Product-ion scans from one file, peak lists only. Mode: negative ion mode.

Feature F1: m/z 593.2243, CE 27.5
**TOP (above 50% of base peak)** 387.1660
**HIGH (20-50%)** 59.0125	190.0265	205.0500	285.0402
**MID (5-20%)** 71.0126	85.0283	89.0232	101.0232	113.0235	149.0235	164.0470	175.0029	176.0107	191.0337	207.1020	223.0608	388.1694
**LOW (below 5%)** 72.9917	73.0282	119.0128	119.0341	121.0286	125.0235	133.0282	134.0363	137.0236	150.0304	163.0389	163.1120	179.0706	206.0542	265.0717	284.0324	286.0430	369.1569

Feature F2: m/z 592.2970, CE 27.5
**TOP (above 50% of base peak)** 61.9870
**LOW (below 5%)** 80.9638	285.0402

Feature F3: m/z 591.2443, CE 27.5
**TOP (above 50% of base peak)** 190.0264	205.0500	223.0606	591.2446
**HIGH (20-50%)** 149.0234	164.0470	175.0028
**MID (5-20%)** 59.0125	71.0125	119.0127	121.0284	179.0705	191.0301	206.0536	224.0638	247.0610
**LOW (below 5%)** 69.9874	85.0283	89.0231	91.0177	93.0333	101.0234	113.0233	134.0360	135.0442	147.0078	147.0441	150.0268	153.0909	163.0392	165.0181	165.0511	176.0070	205.1224	265.0714	385.1146

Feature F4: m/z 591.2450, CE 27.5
**TOP (above 50% of base peak)** 190.0264	205.0500	223.0608	591.2447
**HIGH (20-50%)** 149.0234	164.0470	175.0029
**MID (5-20%)** 59.0125	71.0126	119.0127	121.0284	179.0704	191.0304	224.0637	285.0397	367.1034
**LOW (below 5%)** 85.0283	89.0233	91.0176	93.0334	101.0232	113.0234	134.0362	135.0438	147.0077	147.0442	150.0275	163.0389	165.0180	165.0511	176.0061	205.1228	206.0537	208.0376	247.0604	265.0716

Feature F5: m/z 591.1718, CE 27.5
**TOP (above 50% of base peak)** 149.0234	190.0263	205.0499	223.0606
**HIGH (20-50%)** 164.0470	175.0027	208.0370	367.1031
**MID (5-20%)** 121.0284	163.0391	179.0703	193.0135	224.0641	247.0603	352.0792
**LOW (below 5%)** 59.0125	71.0125	85.0282	93.0333	113.0232	119.0128	134.0362	135.0440	147.0079	147.0441	150.0268	152.0105	161.0236	165.0179	165.0499	191.0315	206.0537	207.0292	232.0370	337.0560	368.1059

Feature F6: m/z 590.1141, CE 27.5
**TOP (above 50% of base peak)** 133.0284	151.0027	177.0183	231.0164	232.0242	285.0407	301.0352	324.0505	342.0614	436.0885
**HIGH (20-50%)** 107.0126	109.0285	125.0232	137.0234	164.0347	205.0143	206.0457	255.0297	283.0242	284.0322	410.1081	528.1113	546.1316
**MID (5-20%)** 59.0125	161.0234	175.0028	176.0104	179.0342	188.0343	190.0500	227.0340	230.0087	256.0361	269.0446	297.0397	505.0978

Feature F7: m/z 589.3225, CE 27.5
**TOP (above 50% of base peak)** 75.0074
**LOW (below 5%)** 72.9918

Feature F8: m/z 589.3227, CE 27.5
**TOP (above 50% of base peak)** 59.0125	367.1183
**HIGH (20-50%)** 71.0125	160.0159	175.0392	309.0398	352.0949
**MID (5-20%)** 61.9869	73.0281	82.9527	83.0125	85.0284	89.0230	99.0070	101.0232	109.0282	113.0233	121.0285	125.0230	132.0207	134.0357	159.1016	161.0220	163.0388	193.0494	209.1175	353.0968	368.1198	485.3100	503.3246	529.1725
**LOW (below 5%)** 78.9577	83.0240	87.0077	133.0288	297.0391

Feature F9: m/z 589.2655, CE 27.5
**TOP (above 50% of base peak)** 134.0362	160.0156	175.0391	193.0498	589.2644
**HIGH (20-50%)** 132.0206
**MID (5-20%)** 59.0125	149.0597
**LOW (below 5%)** 57.0332	61.9869	71.0125	73.0282	83.0126	85.0282	89.0232	93.0335	96.9589	99.0077	101.0235	109.0280	113.0232	117.0334	133.0296	135.0400	137.0228	161.0191	171.1016	176.0422	194.0535	205.0490	209.1177	285.0388

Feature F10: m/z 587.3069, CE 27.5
**TOP (above 50% of base peak)** 291.1964
**MID (5-20%)** 59.0125	71.0125	165.1273	171.1016	197.1173	247.2061	253.0925	292.1998
**LOW (below 5%)** 61.9868	73.0280	85.0282	89.0230	95.0124	101.0231	109.0285	113.0232	119.0337	157.0855	161.0437	211.1332	273.1843	285.0414	383.1130	587.3115

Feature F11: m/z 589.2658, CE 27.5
**TOP (above 50% of base peak)** 134.0363	160.0156	175.0392	193.0498
**HIGH (20-50%)** 132.0206	589.2633
**MID (5-20%)** 59.0125	149.0598
**LOW (below 5%)** 61.9871	71.0125	85.0282	96.9590	101.0233	108.0201	109.0281	113.0233	117.0334	121.0284	125.0234	133.0289	135.0402	137.0235	149.0236	153.0182	159.1019	161.0185	169.1226	171.1013	176.0428	194.0535	197.1176	209.1175	209.1541	211.1335	291.1970	525.2678

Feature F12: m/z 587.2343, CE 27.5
**TOP (above 50% of base peak)** 121.0284
**MID (5-20%)** 59.0125	61.9870
**LOW (below 5%)** 71.0125	85.0281	87.0073	93.0336	101.0232	113.0233	115.0023	119.0491	122.0316	135.0441	137.0235	163.0392	175.0240	285.0415

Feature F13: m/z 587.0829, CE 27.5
**TOP (above 50% of base peak)** 285.0403	301.0351
**MID (5-20%)** 59.0125	71.0124	109.0283	111.0076	121.0280	133.0283	137.0232	149.0234	150.0314	151.0026	165.0546	195.0648	243.0658	286.0433	302.0381
**LOW (below 5%)** 75.0073	83.0126	85.0283	89.0231	93.0332	96.9588	101.0231	107.0129	108.0203	113.0231	125.0232	135.0441	152.0102	163.0393	165.0184	175.0392	255.0297	284.0326	539.2265

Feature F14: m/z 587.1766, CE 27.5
**TOP (above 50% of base peak)** 151.0028	339.1231
**HIGH (20-50%)** 59.0125	187.1118
**MID (5-20%)** 61.9869	65.0018	70.0620	71.0126	72.9920	73.0281	78.9576	83.0125	85.0283	89.0230	97.0284	101.0231	107.0123	109.0285	111.0074	113.0233	121.0280	125.0229	132.0564	160.0155	164.0468	171.1017	175.0019	175.0391	177.0180	197.1172	209.1167	211.1332	217.0498	285.0391	340.1270	527.2856

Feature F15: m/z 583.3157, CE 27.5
**TOP (above 50% of base peak)** 80.9639	583.3154
**MID (5-20%)** 71.0125	78.9846	79.9561	94.9796	134.9750	148.9903	152.9854	164.9854	225.0069
**LOW (below 5%)** 63.9611	73.0284	81.0333	85.0283	87.0077	96.9589	97.0281	99.0075	101.0231	106.9797	122.9745	125.0234	136.9904	206.9958	283.2648	299.0439

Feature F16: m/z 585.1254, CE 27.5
**TOP (above 50% of base peak)** 134.0363	193.0498
**HIGH (20-50%)** 223.0606
**MID (5-20%)** 117.0334	149.0234	149.0598	164.0469
**LOW (below 5%)** 59.0125	61.9870	69.0332	71.0125	85.0282	89.0382	93.0334	95.0127	96.9589	97.0283	121.0284	123.0077	135.0403	137.0236	141.0183	150.0313	152.0105	165.0553	175.0394	178.0264	179.0702	185.0084	194.0532	195.0659	208.0372	224.0647

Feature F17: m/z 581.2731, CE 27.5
**TOP (above 50% of base peak)** 59.0124	309.2073	581.2751
**HIGH (20-50%)** 71.0125	85.0284	89.0231	113.0235	175.0393	209.0812	253.0915	291.1972	337.0955	521.5292
**MID (5-20%)** 50.0471	86.0587	103.8569

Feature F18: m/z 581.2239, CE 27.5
**TOP (above 50% of base peak)** 59.0125	71.0125	89.0232
**HIGH (20-50%)** 101.0232	113.0233	119.0339	401.1605
**MID (5-20%)** 85.0283	143.0340	161.0446	175.0393	179.0553	205.0502	220.0735	341.1020	581.2269
**LOW (below 5%)** 58.0047	72.9917	83.0126	87.0076	95.0125	131.0340	137.0235	149.0444	151.0388	187.0393	189.0548	190.0626	202.0632	203.0705	219.0655	235.0967	356.1263	371.1527	389.1611	402.1639

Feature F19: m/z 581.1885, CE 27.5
**TOP (above 50% of base peak)** 149.0234	164.0469	190.0264	205.0500	223.0605
**HIGH (20-50%)** 123.0076	134.0364	175.0029	193.0496
**MID (5-20%)** 59.0125	71.0125	85.0282	89.0232	96.9588	113.0232	121.0284	125.0233	139.0027	145.0282	150.0315	160.0161	161.0230	162.0310	165.0182	165.0543	167.0342	168.0055	175.0390	177.0182	177.0543	191.0550	194.9927	208.0364	313.0569	347.1122	377.1238

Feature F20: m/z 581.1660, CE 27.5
**TOP (above 50% of base peak)** 191.0553
**HIGH (20-50%)** 135.0077	173.0447	383.1134
**MID (5-20%)** 59.0125	71.0125	85.0282	91.0177	93.0333	153.0184	163.0393	298.0477	337.0927	473.1089
**LOW (below 5%)** 61.9870	67.0176	87.0074	89.0231	96.9590	101.0231	109.0285	111.0439	113.0232	119.0490	125.0233	127.0391	135.0439	137.0237	191.0190	192.0581	243.0656	297.0398	299.0554	368.0888	384.1164	521.2932

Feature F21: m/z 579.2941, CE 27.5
**TOP (above 50% of base peak)** 59.0126	285.0392
**HIGH (20-50%)** 71.0124	78.9578	93.0335	96.9590	135.0439	137.0238	209.1167
**MID (5-20%)** 61.9870	101.0234	103.9179	125.0235	134.0365	155.9465	160.0156	161.0231	173.0435	207.0664	210.0336	260.2270	269.0452	284.0316

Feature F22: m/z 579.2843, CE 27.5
**TOP (above 50% of base peak)** 80.9639	579.2844
**MID (5-20%)** 71.0125	78.9846	79.9561	94.9796	134.9749	148.9902	152.9852	164.9855	225.0069
**LOW (below 5%)** 63.9611	69.0332	70.0065	70.0104	73.0281	81.0332	85.0281	87.0075	96.9590	97.0283	101.0233	106.9794	113.0234	122.9748	125.0231	127.0390	136.9903	206.9965	279.2332	299.0445

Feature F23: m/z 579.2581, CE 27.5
**TOP (above 50% of base peak)** 59.0125	61.9870
**HIGH (20-50%)** 71.0125	85.0283	89.0231	96.9589	113.0231	152.0103	285.0410	289.1812	343.2484	579.2509
**MID (5-20%)** 57.0332	69.0331	72.9915	73.0280	75.0074	83.0125	93.0332	95.0125	99.0071	101.0231	108.0203	109.0280	129.0180	137.0235	149.0234	151.0021	165.1274	175.0388	183.1385	190.0269	205.0504	253.0934	269.0457	459.2965

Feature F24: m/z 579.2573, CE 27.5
**TOP (above 50% of base peak)** 59.0124	285.0399
**HIGH (20-50%)** 61.9870	71.0124	85.0278	133.0282	134.0360	178.0262	269.0455	275.0916	307.1909	579.2656
**MID (5-20%)** 69.0331	78.9576	96.9589	99.0070	109.0277	113.0233	125.0234	149.0236	152.0103	153.0174	158.0672	160.0158	171.1020	177.0171	179.0352	205.0503	209.1154	253.0915	284.0308	289.1805	329.3353	398.7917	447.0916	504.1369

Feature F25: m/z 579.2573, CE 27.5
**TOP (above 50% of base peak)** 59.0125	285.0399
**HIGH (20-50%)** 71.0126	209.1180	253.0938	269.0440	307.1905	361.1102
**MID (5-20%)** 50.0782	61.9868	78.9576	85.0462	93.0332	96.9588	101.0140	101.0218	111.0433	516.8615	543.2792

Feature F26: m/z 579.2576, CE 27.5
**TOP (above 50% of base peak)** 59.0125	78.9577	285.0404
**HIGH (20-50%)** 61.9869	71.0124	93.0334	173.0446	270.0496	284.0325	289.1800	579.2542
**MID (5-20%)** 67.0176	101.0235	108.0210	165.1275	177.0195	183.1390	190.0276	203.8045

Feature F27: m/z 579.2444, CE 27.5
**TOP (above 50% of base peak)** 403.1968
**HIGH (20-50%)** 223.1333	243.0658	579.2444
**MID (5-20%)** 59.0125	71.0125	89.0231	101.0232	134.0362	152.0105	160.0156	161.0234	175.0390	404.2000	537.1611
**LOW (below 5%)** 69.0332	83.0125	85.0282	91.0177	108.0205	113.0231	119.0337	123.0804	132.0204	133.0286	135.0077	135.0444	137.0232	153.0182	179.1436	190.0261	193.0499	205.0494	241.1440	385.1869	519.1496

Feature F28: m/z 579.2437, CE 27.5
**TOP (above 50% of base peak)** 190.0263	205.0499	579.2442
**HIGH (20-50%)** 175.0028	223.0606
**MID (5-20%)** 59.0125	71.0126	119.0127	147.0077	149.0234	163.0391	164.0470	191.0301	206.0535
**LOW (below 5%)** 61.9870	73.0283	75.0074	85.0283	89.0230	91.0176	93.0333	101.0232	108.0203	113.0232	121.0283	134.0362	135.0444	137.0232	152.0105	165.0186	176.0071	179.0703	224.0648	285.0402	341.2326	342.2366

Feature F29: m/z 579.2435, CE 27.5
**TOP (above 50% of base peak)** 243.0658	403.1968
**HIGH (20-50%)** 59.0125	71.0125	223.1333	579.2465
**MID (5-20%)** 85.0282	89.0231	91.0177	101.0232	108.0205	109.0284	113.0232	123.0076	134.0362	135.0076	152.0105	160.0156	161.0234	175.0390	244.0692	404.2004	447.1292
**LOW (below 5%)** 73.0280	95.0126	119.0339	133.0284	135.0445	137.0233	179.1430	190.0264	193.0500	205.0496	241.1439	285.0406	385.1862

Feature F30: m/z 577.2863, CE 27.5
**TOP (above 50% of base peak)** 577.2859
**MID (5-20%)** 59.0125	71.0125	75.0074	85.0282	99.0076	113.0233	171.1017	211.1333	229.1439	249.0610	269.0453	327.2174	401.1822
**LOW (below 5%)** 57.0332	72.9919	73.0279	87.0075	89.0231	93.0333	95.0126	96.9589	97.0647	101.0232	134.0361	137.0235	175.0238	183.1381	185.1175	190.0259	205.0499	221.1177	268.0381	285.0396	291.1959	559.2712

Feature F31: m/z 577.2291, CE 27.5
**TOP (above 50% of base peak)** 134.0363	160.0156	175.0392	193.0498
**HIGH (20-50%)** 269.0451
**MID (5-20%)** 59.0125	71.0125	85.0282	89.0231	113.0232	117.0333	125.0234	132.0206	149.0598	194.0531	217.0502	235.0608	337.0929	577.2263
**LOW (below 5%)** 101.0232	135.0437	149.0233	161.0443	168.0052	176.0106	176.0453	190.0261	191.0343	191.0704	203.1064	221.1174	223.0607	265.0703	268.0366	293.0463	559.2199

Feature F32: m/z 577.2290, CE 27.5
**TOP (above 50% of base peak)** 134.0363	175.0391	193.0498
**HIGH (20-50%)** 160.0156	269.0454
**MID (5-20%)** 59.0125	71.0125	85.0282	101.0231	113.0232	117.0334	132.0207	149.0599	217.0499	235.0607	284.0325	285.0398	577.2255
**LOW (below 5%)** 57.0332	73.0281	89.0231	99.0077	135.0401	161.0451	176.0110	176.0443	178.0262	191.0342	191.0709	194.0531	203.1072	221.1176	268.0377	270.0490	337.0929	559.2173

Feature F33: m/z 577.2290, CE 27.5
**TOP (above 50% of base peak)** 134.0363	160.0156	175.0392	193.0499
**MID (5-20%)** 59.0125	71.0125	85.0282	113.0233	117.0335	132.0206	149.0599	217.0499	235.0607	269.0453	284.0322	285.0393	337.0926	577.2283
**LOW (below 5%)** 57.0332	73.0280	89.0233	101.0232	135.0403	147.0446	151.0753	161.0204	161.0449	176.0111	176.0442	178.0268	194.0535	203.1069	221.1175	268.0376	299.0576	559.2145

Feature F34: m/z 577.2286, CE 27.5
**TOP (above 50% of base peak)** 59.0125	163.0392	178.0627	193.0863
**HIGH (20-50%)** 71.0125	73.0282	101.0232	269.0452
**MID (5-20%)** 83.0125	85.0281	89.0231	113.0232	135.0442	161.0448	164.0437	179.0690	341.1247
**LOW (below 5%)** 61.9870	72.9920	87.0075	93.0334	119.0340	125.0233	131.0338	143.0341	149.0446	165.1277	175.0028	190.0265	191.0554	194.0897	205.0503	223.0608	268.0378	284.0313	285.0401

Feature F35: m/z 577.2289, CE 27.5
**TOP (above 50% of base peak)** 401.1815
**HIGH (20-50%)** 59.0125	61.9870	71.0125	134.0363	269.0452	577.2339
**MID (5-20%)** 57.0332	85.0282	89.0232	96.9588	101.0231	113.0233	135.0449	137.0234	160.0154	161.0236	175.0033	175.0387	177.1277	190.0263	193.0498	205.0501	268.0374	402.1844
**LOW (below 5%)** 73.0282	83.0127	93.0332	99.0075	109.0283	123.0805	125.0238	133.0283	149.0235	163.0388	221.1179

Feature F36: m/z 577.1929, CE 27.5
**TOP (above 50% of base peak)** 134.0362	193.0497
**MID (5-20%)** 59.0125	71.0125	85.0282	101.0231	113.0232	117.0334	149.0597	160.0155	175.0391	185.0713	269.0452	401.1822	415.1411
**LOW (below 5%)** 57.0332	72.9918	73.0281	89.0233	96.9589	109.0284	125.0231	132.0206	135.0434	137.0232	161.0236	161.0440	167.0336	175.1116	177.1283	194.0531	217.0493	242.0926	268.0375	270.0499	371.1521

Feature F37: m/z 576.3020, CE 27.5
**TOP (above 50% of base peak)** 61.9870
**MID (5-20%)** 80.9639	278.2205
**LOW (below 5%)** 59.0125	71.0127	225.0073	277.2169	279.2231	280.2263

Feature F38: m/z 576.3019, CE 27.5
**TOP (above 50% of base peak)** 61.9870
**LOW (below 5%)** 59.0124	269.0459	277.2173	278.2205	279.2234	280.2265

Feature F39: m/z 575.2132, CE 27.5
**TOP (above 50% of base peak)** 119.0491	163.0391
**HIGH (20-50%)** 59.0125
**MID (5-20%)** 71.0125	85.0281	87.0074	101.0232	107.0491	134.0363	160.0392	161.0960	187.1120	189.0911	193.0498	205.1226	206.9977	249.0766	249.1127	325.0929	371.1130
**LOW (below 5%)** 69.0333	73.0282	75.0074	89.0233	97.0646	113.0234	120.0514	125.0233	135.0439	160.0161	161.1326	164.0424	175.0388	191.0343	205.0499	267.1230

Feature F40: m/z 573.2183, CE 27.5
**TOP (above 50% of base peak)** 121.0284
**MID (5-20%)** 59.0125	173.0446	379.1031
**LOW (below 5%)** 71.0124	85.0283	89.0231	93.0333	96.9588	101.0232	111.0437	113.0233	122.0319	134.0362	137.0233	149.0233	155.0338	160.0158	163.0392	163.0603	164.0472	175.0391	190.0263	193.0498	205.0501	223.0604	349.0928	351.2166	367.1016

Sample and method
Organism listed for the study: Wisteria sinensis
Instrument: Q Exactive
Project: Reference metabolome of Wisteria sinensis, several tissues, redundant spectra removed
